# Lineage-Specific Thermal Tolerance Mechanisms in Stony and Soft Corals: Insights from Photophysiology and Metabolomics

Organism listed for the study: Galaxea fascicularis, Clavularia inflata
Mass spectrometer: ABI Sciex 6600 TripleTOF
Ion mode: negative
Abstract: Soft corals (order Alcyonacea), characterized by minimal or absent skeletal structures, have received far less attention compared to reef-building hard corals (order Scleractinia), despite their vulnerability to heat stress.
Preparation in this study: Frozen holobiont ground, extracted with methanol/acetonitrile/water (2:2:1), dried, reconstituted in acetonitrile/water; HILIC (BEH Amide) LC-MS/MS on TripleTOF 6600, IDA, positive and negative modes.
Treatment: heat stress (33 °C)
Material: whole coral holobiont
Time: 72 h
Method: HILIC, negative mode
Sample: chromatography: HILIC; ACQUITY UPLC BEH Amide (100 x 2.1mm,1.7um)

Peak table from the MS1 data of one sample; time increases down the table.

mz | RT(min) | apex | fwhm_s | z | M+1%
973.525 | 3.00 | 2.7e3 | 3 | - | -
500.275 | 3.01 | 2.4e4 | 5 | - | -
556.217 | 3.01 | 2.4e4 | 3 | 1 | 29
899.585 | 3.01 | 1.5e4 | 3 | 1 | 35
987.674 | 3.01 | 1.5e4 | 3 | 1 | 45
427.290 | 3.01 | 1.4e4 | 4 | - | -
855.499 | 3.01 | 8.7e3 | 3 | - | -
857.515 | 3.01 | 8.4e3 | 3 | - | -
520.248 | 3.01 | 7.1e3 | 6 | - | -
460.827 | 3.01 | 6.4e3 | 3 | - | -
572.194 | 3.01 | 5.2e3 | 3 | 1 | 39
536.370 | 3.01 | 4.7e3 | 3 | - | -
385.220 | 3.01 | 3.1e3 | 6 | - | -
502.286 | 3.01 | 2.9e3 | 4 | - | -
516.069 | 3.01 | 2.8e3 | 7 | - | -
1017.489 | 3.02 | 1.3e4 | 3 | 1 | 64
474.340 | 3.02 | 1.2e4 | 3 | 1 | 22
512.199 | 3.02 | 1.2e4 | 4 | - | -
460.281 | 3.02 | 1.1e4 | 4 | 1 | 30
503.283 | 3.02 | 1.1e4 | 3 | - | -
824.575 | 3.02 | 6.7e3 | 6 | 1 | 46
595.160 | 3.02 | 5.6e3 | 4 | - | -
600.402 | 3.02 | 5.1e3 | 2 | - | -
335.221 | 3.02 | 5.0e3 | 3 | - | -
957.523 | 3.02 | 4.1e3 | 4 | - | -
548.373 | 3.02 | 3.6e3 | 4 | - | -
796.546 | 3.02 | 3.3e3 | 4 | - | -
1005.477 | 3.02 | 2.8e3 | 3 | - | -
986.667 | 3.02 | 2.8e3 | 4 | - | -
822.561 | 3.02 | 2.8e3 | 6 | - | -
838.555 | 3.03 | 4.0e4 | 6 | 1 | 44
991.463 | 3.03 | 3.6e4 | 4 | 1 | 54
989.463 | 3.03 | 3.1e4 | 3 | 1 | 68
369.226 | 3.03 | 2.8e4 | 3 | - | -
494.235 | 3.03 | 2.7e4 | 4 | - | -
603.300 | 3.03 | 2.5e4 | 3 | - | -
707.237 | 3.03 | 2.5e4 | 3 | 1 | 24
534.197 | 3.03 | 2.4e4 | 3 | 1 | 30
405.095 | 3.03 | 2.1e4 | 3 | - | -
337.102 | 3.03 | 2.0e4 | 3 | - | -
546.181 | 3.03 | 1.9e4 | 4 | - | -
342.165 | 3.03 | 1.7e4 | 3 | - | -
548.178 | 3.03 | 1.6e4 | 4 | - | -
931.519 | 3.03 | 1.6e4 | 3 | 1 | 53
404.183 | 3.03 | 1.5e4 | 3 | - | -
550.266 | 3.03 | 1.4e4 | 3 | 1 | 25
405.198 | 3.03 | 1.1e4 | 3 | - | -
496.232 | 3.03 | 1.1e4 | 4 | - | -
1027.433 | 3.03 | 1.0e4 | 2 | 1 | 40
605.302 | 3.03 | 9.7e3 | 3 | - | -
254.066 | 3.03 | 9.6e3 | 3 | - | -
494.307 | 3.03 | 6.2e3 | 4 | - | -
836.540 | 3.03 | 5.7e3 | 6 | 1 | 60
291.063 | 3.03 | 5.3e3 | 4 | - | -
148.006 | 3.03 | 4.8e3 | 5 | - | -
550.174 | 3.03 | 4.2e3 | 4 | - | -
407.199 | 3.03 | 3.8e3 | 3 | - | -
1003.609 | 3.03 | 3.8e3 | 4 | - | -
232.027 | 3.03 | 3.5e3 | 2 | - | -
407.107 | 3.03 | 3.2e3 | 6 | - | -
453.269 | 3.04 | 1.8e4 | 4 | - | -
434.896 | 3.04 | 1.6e4 | 4 | 1 | 25
337.138 | 3.04 | 1.5e4 | 2 | - | -
760.324 | 3.04 | 5.8e3 | 2 | - | -
917.621 | 3.04 | 5.1e3 | 6 | - | -
957.627 | 3.05 | 2.7e3 | 4 | - | -
204.050 | 3.06 | 4.6e4 | 3 | - | -
931.612 | 3.06 | 2.4e4 | 3 | 1 | 38
945.662 | 3.06 | 1.9e4 | 4 | 1 | 58
654.251 | 3.06 | 1.8e4 | 5 | 1 | 37
652.251 | 3.06 | 1.1e4 | 4 | 1 | 37
1081.687 | 3.06 | 1.1e4 | 2 | - | -
610.312 | 3.06 | 7.9e3 | 4 | - | -
670.224 | 3.06 | 6.4e3 | 3 | - | -
1083.693 | 3.06 | 5.7e3 | 2 | - | -
668.224 | 3.06 | 5.5e3 | 3 | - | -
153.066 | 3.06 | 5.3e3 | 3 | - | -
329.122 | 3.06 | 4.6e3 | 3 | - | -
445.208 | 3.06 | 4.3e3 | 4 | - | -
655.514 | 3.07 | 3.2e4 | 3 | 1 | 38
283.092 | 3.07 | 2.8e4 | 3 | - | -
252.063 | 3.07 | 2.7e4 | 3 | - | -
361.174 | 3.07 | 2.6e4 | 3 | - | -
208.119 | 3.07 | 2.4e4 | 3 | - | -
557.319 | 3.07 | 2.3e4 | 2 | - | -
1067.711 | 3.07 | 1.6e4 | 3 | 1 | 65
462.223 | 3.07 | 1.4e4 | 3 | - | -
367.210 | 3.07 | 1.3e4 | 3 | - | -
514.282 | 3.07 | 1.2e4 | 3 | - | -
507.351 | 3.07 | 1.1e4 | 3 | - | -
624.221 | 3.07 | 1.1e4 | 3 | 1 | 50
687.504 | 3.07 | 1.1e4 | 3 | - | -
638.275 | 3.07 | 1.0e4 | 3 | - | -
506.322 | 3.07 | 1.0e4 | 4 | - | -
385.138 | 3.07 | 8.0e3 | 3 | - | -
757.318 | 3.07 | 7.9e3 | 2 | - | -
434.266 | 3.07 | 7.1e3 | 5 | - | -
246.137 | 3.07 | 6.7e3 | 3 | - | -
628.218 | 3.07 | 6.3e3 | 3 | - | -
522.387 | 3.07 | 6.0e3 | 4 | - | -
616.285 | 3.07 | 5.6e3 | 3 | - | -
457.261 | 3.07 | 5.5e3 | 6 | - | -
641.274 | 3.07 | 5.5e3 | 3 | - | -
364.135 | 3.07 | 5.4e3 | 3 | - | -
628.325 | 3.07 | 5.0e3 | 5 | - | -
223.072 | 3.07 | 4.7e3 | 5 | - | -
447.259 | 3.07 | 4.4e3 | 4 | - | -
142.050 | 3.07 | 4.2e3 | 4 | - | -
498.147 | 3.07 | 3.7e3 | 5 | - | -
658.248 | 3.07 | 3.6e3 | 3 | - | -
503.280 | 3.07 | 3.3e3 | 5 | - | -
528.615 | 3.07 | 2.7e3 | 3 | - | -
383.205 | 3.07 | 2.6e3 | 6 | - | -
1039.682 | 3.08 | 3.3e4 | 3 | 1 | 58
1025.630 | 3.08 | 1.9e4 | 3 | - | -
596.425 | 3.08 | 1.7e4 | 3 | - | -
141.001 | 3.08 | 1.2e4 | 3 | - | -
659.375 | 3.08 | 9.7e3 | 4 | 1 | 51
603.346 | 3.08 | 9.3e3 | 4 | - | -
134.893 | 3.08 | 9.0e3 | 3 | - | -
663.356 | 3.08 | 8.9e3 | 3 | - | -
360.122 | 3.08 | 7.6e3 | 3 | - | -
735.422 | 3.08 | 7.3e3 | 3 | - | -
243.017 | 3.08 | 6.9e3 | 4 | - | -
176.980 | 3.08 | 6.6e3 | 3 | - | -
737.423 | 3.08 | 6.2e3 | 3 | - | -
588.258 | 3.08 | 6.1e3 | 3 | - | -
478.216 | 3.08 | 6.0e3 | 3 | - | -
653.497 | 3.08 | 5.9e3 | 3 | - | -
576.228 | 3.08 | 5.8e3 | 4 | - | -
192.958 | 3.08 | 5.6e3 | 3 | - | -
590.255 | 3.08 | 5.0e3 | 3 | - | -
614.292 | 3.08 | 4.6e3 | 2 | - | -
211.061 | 3.08 | 4.3e3 | 6 | - | -
150.055 | 3.08 | 4.1e3 | 2 | - | -
671.476 | 3.08 | 3.0e3 | 5 | - | -
178.977 | 3.08 | 3.0e3 | 3 | - | -
226.995 | 3.08 | 3.0e3 | 7 | - | -
190.053 | 3.09 | 3.3e4 | 3 | - | -
195.004 | 3.09 | 3.2e4 | 3 | - | -
311.027 | 3.09 | 2.4e4 | 3 | - | -
275.052 | 3.09 | 2.0e4 | 3 | - | -
107.025 | 3.09 | 1.9e4 | 3 | - | -
1054.735 | 3.09 | 8.5e3 | 3 | - | -
686.373 | 3.09 | 7.8e3 | 3 | - | -
151.014 | 3.09 | 7.3e3 | 3 | - | -
276.994 | 3.09 | 6.5e3 | 2 | - | -
612.300 | 3.09 | 5.8e3 | 3 | - | -
639.482 | 3.09 | 5.2e3 | 5 | - | -
672.311 | 3.09 | 5.0e3 | 4 | - | -
473.224 | 3.09 | 3.7e3 | 5 | - | -
702.340 | 3.09 | 3.3e3 | 3 | - | -
355.036 | 3.09 | 3.1e3 | 3 | - | -
226.027 | 3.09 | 2.8e3 | 5 | - | -
71.014 | 3.10 | 4.3e4 | 3 | - | -
1077.774 | 3.10 | 3.5e4 | 3 | - | -
229.002 | 3.10 | 2.8e4 | 3 | - | -
213.025 | 3.10 | 2.5e4 | 3 | - | -
524.274 | 3.10 | 2.0e4 | 4 | 1 | 31
975.635 | 3.10 | 1.8e4 | 3 | 1 | 43
255.232 | 3.10 | 1.2e4 | 46 | - | -
551.378 | 3.10 | 9.6e3 | 3 | - | -
225.024 | 3.10 | 7.9e3 | 2 | - | -
576.328 | 3.10 | 6.6e3 | 3 | - | -
1013.651 | 3.10 | 3.4e3 | 4 | - | -
371.014 | 3.10 | 2.5e3 | 3 | - | -
571.386 | 3.12 | 3.7e4 | 3 | - | -
557.334 | 3.12 | 3.6e4 | 3 | - | -
578.378 | 3.12 | 3.3e4 | 3 | 1 | 32
710.404 | 3.12 | 2.6e4 | 3 | 1 | 39
696.355 | 3.12 | 2.4e4 | 4 | 1 | 40
1061.711 | 3.12 | 1.9e4 | 3 | - | -
989.688 | 3.12 | 1.8e4 | 5 | 1 | 54
726.382 | 3.12 | 1.2e4 | 3 | - | -
409.234 | 3.12 | 1.2e4 | 3 | - | -
712.331 | 3.12 | 1.2e4 | 3 | 1 | 29
423.284 | 3.12 | 1.0e4 | 3 | - | -
650.395 | 3.12 | 9.4e3 | 4 | 1 | 30
537.327 | 3.12 | 8.2e3 | 3 | - | -
1011.651 | 3.12 | 8.0e3 | 5 | - | -
552.581 | 3.12 | 5.7e3 | 3 | - | -
918.621 | 3.12 | 4.0e3 | 3 | - | -
566.588 | 3.12 | 3.9e3 | 3 | - | -
638.398 | 3.12 | 3.4e3 | 3 | - | -
492.343 | 3.13 | 3.9e4 | 4 | 1 | 27
500.274 | 3.13 | 1.9e4 | 4 | - | -
229.154 | 3.13 | 1.4e4 | 4 | - | -
1025.698 | 3.13 | 9.2e3 | 3 | 1 | 47
574.312 | 3.13 | 7.5e3 | 4 | - | -
271.226 | 3.13 | 7.2e3 | 4 | - | -
667.375 | 3.13 | 3.7e3 | 4 | 1 | 53
648.381 | 3.13 | 3.6e3 | 4 | - | -
504.303 | 3.13 | 3.3e3 | 4 | - | -
443.284 | 3.14 | 2.3e4 | 7 | 1 | 23
1055.733 | 3.14 | 2.1e4 | 9 | 1 | 58
921.494 | 3.14 | 1.6e4 | 6 | 1 | 61
160.024 | 3.14 | 1.4e4 | 3 | - | -
562.303 | 3.14 | 1.3e4 | 4 | - | -
320.116 | 3.14 | 1.3e4 | 3 | - | -
987.670 | 3.14 | 6.7e3 | 3 | - | -
631.308 | 3.14 | 6.4e3 | 6 | - | -
283.262 | 3.14 | 6.3e3 | 42 | - | -
985.655 | 3.14 | 6.0e3 | 2 | 1 | 42
421.270 | 3.14 | 5.7e3 | 4 | - | -
993.479 | 3.14 | 5.4e3 | 3 | - | -
262.092 | 3.14 | 5.4e3 | 2 | - | -
477.266 | 3.14 | 5.3e3 | 11 | - | -
221.065 | 3.14 | 5.3e3 | 42 | - | -
973.688 | 3.14 | 5.0e3 | 3 | - | -
609.165 | 3.14 | 4.8e3 | 4 | - | -
383.119 | 3.14 | 4.6e3 | 6 | - | -
641.374 | 3.14 | 4.5e3 | 3 | - | -
564.359 | 3.14 | 4.0e3 | 4 | - | -
414.277 | 3.14 | 3.9e3 | 11 | - | -
478.782 | 3.14 | 3.8e3 | 4 | - | -
239.092 | 3.14 | 3.5e3 | 4 | - | -
573.188 | 3.14 | 3.3e3 | 3 | - | -
642.370 | 3.14 | 3.3e3 | 2 | - | -
431.230 | 3.14 | 3.3e3 | 7 | - | -
282.020 | 3.14 | 2.8e3 | 3 | - | -
475.256 | 3.14 | 2.8e3 | 11 | - | -
304.001 | 3.14 | 2.5e3 | 2 | - | -
260.075 | 3.14 | 2.4e3 | 6 | - | -
186.076 | 3.14 | 2.4e3 | 4 | - | -
277.049 | 3.15 | 4.6e4 | 3 | - | -
999.526 | 3.15 | 3.3e4 | 3 | 1 | 55
667.283 | 3.15 | 2.9e4 | 6 | 1 | 34
706.433 | 3.15 | 2.0e4 | 3 | 1 | 34
138.055 | 3.15 | 1.8e4 | 4 | 1 | 7
143.071 | 3.15 | 1.5e4 | 4 | - | -
610.055 | 3.15 | 1.5e4 | 10 | - | -
208.119 | 3.15 | 1.4e4 | 3 | - | -
997.670 | 3.15 | 1.4e4 | 4 | 1 | 51
1186.559 | 3.15 | 1.0e4 | 4 | 1 | 67
959.645 | 3.15 | 1.0e4 | 4 | - | -
624.420 | 3.15 | 9.7e3 | 3 | - | -
319.150 | 3.15 | 8.8e3 | 4 | - | -
1024.704 | 3.15 | 8.6e3 | 4 | - | -
142.032 | 3.15 | 8.4e3 | 5 | - | -
493.091 | 3.15 | 7.2e3 | 3 | - | -
328.040 | 3.15 | 6.5e3 | 4 | - | -
355.129 | 3.15 | 6.3e3 | 3 | - | -
250.039 | 3.15 | 5.5e3 | 3 | - | -
382.146 | 3.15 | 5.5e3 | 2 | - | -
658.329 | 3.15 | 5.3e3 | 3 | - | -
881.466 | 3.15 | 5.1e3 | 6 | - | -
200.055 | 3.15 | 4.9e3 | 4 | - | -
598.317 | 3.15 | 4.4e3 | 4 | - | -
120.045 | 3.15 | 4.3e3 | 3 | - | -
1163.731 | 3.15 | 4.1e3 | 4 | - | -
1179.705 | 3.15 | 4.0e3 | 4 | - | -
331.020 | 3.15 | 3.5e3 | 6 | - | -
279.045 | 3.15 | 2.5e3 | 3 | - | -
698.352 | 3.16 | 3.4e4 | 5 | 1 | 39
622.364 | 3.16 | 3.3e4 | 4 | 1 | 32
523.348 | 3.16 | 2.2e4 | 4 | 1 | 32
426.104 | 3.16 | 1.6e4 | 5 | 1 | 17
243.134 | 3.16 | 1.1e4 | 3 | - | -
1103.702 | 3.16 | 5.4e3 | 4 | - | -
527.345 | 3.17 | 3.2e4 | 4 | 1 | 25
395.254 | 3.17 | 3.1e4 | 4 | 1 | 21
538.647 | 3.17 | 2.6e4 | 4 | 1 | 23
377.243 | 3.17 | 1.2e4 | 3 | - | -
876.605 | 3.17 | 9.7e3 | 3 | 1 | 31
684.421 | 3.17 | 8.4e3 | 7 | 1 | 48
464.846 | 3.17 | 7.8e3 | 5 | 1 | 28
634.414 | 3.17 | 4.3e3 | 2 | - | -
670.286 | 3.17 | 3.4e3 | 6 | - | -
264.053 | 3.18 | 7.6e3 | 5 | - | -
552.180 | 3.18 | 4.5e3 | 4 | - | -
570.376 | 3.18 | 4.1e3 | 4 | - | -
1008.698 | 3.18 | 3.2e3 | 4 | - | -
452.276 | 3.19 | 4.5e4 | 4 | - | -
538.346 | 3.19 | 4.3e4 | 4 | 1 | 30
945.662 | 3.19 | 2.3e4 | 4 | 1 | 54
919.646 | 3.19 | 2.0e4 | 3 | 1 | 44
413.273 | 3.19 | 1.8e4 | 10 | - | -
624.318 | 3.19 | 1.8e4 | 5 | 1 | 30
933.657 | 3.19 | 1.7e4 | 3 | 1 | 43
159.092 | 3.19 | 9.8e3 | 3 | - | -
344.217 | 3.19 | 8.6e3 | 6 | - | -
500.306 | 3.19 | 7.5e3 | 4 | - | -
1019.747 | 3.19 | 5.9e3 | 4 | - | -
780.347 | 3.19 | 5.1e3 | 6 | - | -
449.247 | 3.19 | 4.9e3 | 11 | - | -
694.300 | 3.19 | 4.5e3 | 4 | - | -
339.168 | 3.19 | 4.3e3 | 4 | - | -
391.080 | 3.19 | 4.1e3 | 8 | - | -
1082.749 | 3.19 | 4.1e3 | 4 | - | -
314.207 | 3.19 | 4.0e3 | 3 | - | -
764.371 | 3.19 | 3.7e3 | 4 | 1 | 65
1020.765 | 3.19 | 3.1e3 | 4 | - | -
470.294 | 3.19 | 2.9e3 | 3 | - | -
660.330 | 3.19 | 2.6e3 | 2 | - | -
923.503 | 3.19 | 2.6e3 | 5 | - | -
1002.501 | 3.20 | 3.7e4 | 3 | 1 | 62
215.031 | 3.20 | 2.6e4 | 16 | - | -
548.320 | 3.20 | 2.1e4 | 3 | 1 | 35
608.336 | 3.20 | 2.1e4 | 3 | 1 | 41
624.311 | 3.20 | 1.7e4 | 4 | 1 | 33
429.268 | 3.20 | 1.6e4 | 4 | 1 | 21
422.190 | 3.20 | 1.5e4 | 4 | 1 | 27
484.310 | 3.20 | 1.5e4 | 3 | 1 | 26
463.251 | 3.20 | 1.1e4 | 4 | - | -
461.241 | 3.20 | 1.1e4 | 6 | 1 | 34
399.259 | 3.20 | 1.0e4 | 5 | - | -
514.320 | 3.20 | 7.7e3 | 4 | - | -
364.186 | 3.20 | 7.6e3 | 4 | 1 | 21
424.151 | 3.20 | 7.3e3 | 3 | - | -
148.006 | 3.20 | 6.4e3 | 4 | - | -
905.629 | 3.20 | 6.1e3 | 3 | - | -
414.189 | 3.20 | 6.0e3 | 3 | - | -
479.262 | 3.20 | 5.4e3 | 3 | - | -
430.086 | 3.20 | 4.9e3 | 3 | - | -
654.417 | 3.20 | 4.1e3 | 5 | - | -
390.168 | 3.20 | 4.0e3 | 3 | - | -
706.307 | 3.20 | 3.6e3 | 3 | - | -
476.271 | 3.20 | 3.4e3 | 4 | - | -
219.174 | 3.20 | 3.3e3 | 75 | - | -
300.191 | 3.20 | 3.3e3 | 3 | - | -
292.048 | 3.20 | 3.2e3 | 3 | - | -
415.256 | 3.20 | 3.1e3 | 5 | - | -
497.221 | 3.20 | 2.7e3 | 4 | - | -
606.322 | 3.21 | 8.9e3 | 4 | - | -
406.161 | 3.21 | 8.1e3 | 3 | - | -
546.306 | 3.21 | 8.1e3 | 4 | 1 | 49
622.299 | 3.21 | 6.2e3 | 4 | 1 | 33
618.345 | 3.21 | 5.1e3 | 3 | 1 | 43
211.060 | 3.21 | 4.8e3 | 16 | 1 | 21
991.475 | 3.21 | 4.4e3 | 4 | 1 | 58
955.500 | 3.21 | 4.2e3 | 7 | 1 | 53
534.269 | 3.21 | 4.1e3 | 4 | - | -
1085.543 | 3.21 | 3.3e3 | 5 | 1 | 40
903.618 | 3.21 | 3.2e3 | 3 | - | -
452.309 | 3.22 | 2.8e4 | 4 | 1 | 27
671.508 | 3.22 | 7.4e3 | 3 | 1 | 32
450.258 | 3.22 | 6.7e3 | 3 | - | -
173.011 | 3.22 | 5.6e3 | 52 | - | -
413.239 | 3.22 | 5.5e3 | 4 | - | -
328.185 | 3.22 | 5.4e3 | 3 | - | -
224.031 | 3.22 | 4.5e3 | 12 | - | -
690.438 | 3.22 | 4.4e3 | 3 | - | -
226.994 | 3.22 | 3.5e3 | 10 | - | -
1018.493 | 3.22 | 3.3e3 | 3 | 1 | 54
204.028 | 3.22 | 2.8e3 | 4 | - | -
235.071 | 3.22 | 2.7e3 | 44 | - | -
225.061 | 3.22 | 2.5e3 | 3 | - | -
512.332 | 3.23 | 2.8e4 | 4 | 1 | 27
652.365 | 3.23 | 1.8e4 | 5 | 1 | 29
143.070 | 3.23 | 1.3e4 | 4 | - | -
460.277 | 3.23 | 3.3e3 | 4 | - | -
182.011 | 3.23 | 2.7e3 | 3 | - | -
657.493 | 3.24 | 3.5e4 | 4 | 1 | 40
520.290 | 3.24 | 2.3e4 | 3 | 1 | 29
580.304 | 3.24 | 2.2e4 | 4 | 1 | 42
596.283 | 3.24 | 1.8e4 | 4 | 1 | 30
877.601 | 3.24 | 1.1e4 | 3 | 1 | 46
678.276 | 3.24 | 6.3e3 | 3 | 1 | 35
536.264 | 3.24 | 4.7e3 | 4 | - | -
436.905 | 3.24 | 4.3e3 | 3 | 1 | 35
662.298 | 3.24 | 4.0e3 | 4 | 1 | 61
408.163 | 3.24 | 3.1e3 | 5 | - | -
169.007 | 3.24 | 2.6e3 | 4 | - | -
433.242 | 3.25 | 1.3e4 | 5 | 1 | 26
300.037 | 3.25 | 4.7e3 | 4 | - | -
243.040 | 3.25 | 3.1e3 | 3 | - | -
1068.545 | 3.25 | 2.7e3 | 6 | - | -
308.148 | 3.26 | 1.6e4 | 3 | 1 | 14
349.075 | 3.26 | 9.6e3 | 3 | - | -
306.118 | 3.27 | 1.2e4 | 5 | 1 | 14
241.180 | 3.27 | 6.3e3 | 6 | - | -
243.195 | 3.27 | 4.8e3 | 4 | - | -
248.187 | 3.27 | 2.6e3 | 75 | - | -
249.974 | 3.28 | 1.9e4 | 76 | - | -
309.099 | 3.30 | 2.9e4 | 3 | 1 | 13
761.349 | 3.30 | 3.0e3 | 4 | 1 | 36
785.390 | 3.31 | 1.5e4 | 4 | 1 | 44
190.035 | 3.31 | 9.7e3 | 3 | - | -
226.082 | 3.31 | 7.1e3 | 6 | - | -
229.019 | 3.31 | 5.8e3 | 7 | - | -
311.035 | 3.31 | 5.1e3 | 3 | - | -
788.368 | 3.31 | 4.4e3 | 4 | 1 | 40
346.870 | 3.31 | 2.8e3 | 11 | - | -
725.372 | 3.32 | 1.3e4 | 5 | 1 | 31
157.122 | 3.32 | 3.6e3 | 109 | - | -
236.991 | 3.33 | 1.0e4 | 51 | - | -
761.386 | 3.33 | 6.9e3 | 4 | - | -
701.370 | 3.33 | 4.5e3 | 5 | 1 | 35
545.129 | 3.33 | 3.4e3 | 8 | 1 | 32
299.004 | 3.33 | 2.5e3 | 50 | - | -
262.987 | 3.33 | 2.5e3 | 63 | - | -
679.386 | 3.34 | 1.7e4 | 5 | 1 | 34
605.137 | 3.34 | 4.8e3 | 8 | 1 | 43
537.162 | 3.34 | 3.8e3 | 6 | 1 | 28
283.027 | 3.34 | 3.8e3 | 51 | - | -
236.067 | 3.34 | 3.7e3 | 5 | - | -
545.124 | 3.34 | 3.6e3 | 5 | 1 | 31
305.018 | 3.34 | 3.1e3 | 9 | - | -
621.114 | 3.34 | 3.0e3 | 7 | 1 | 36
371.030 | 3.34 | 2.5e3 | 8 | 1 | 32
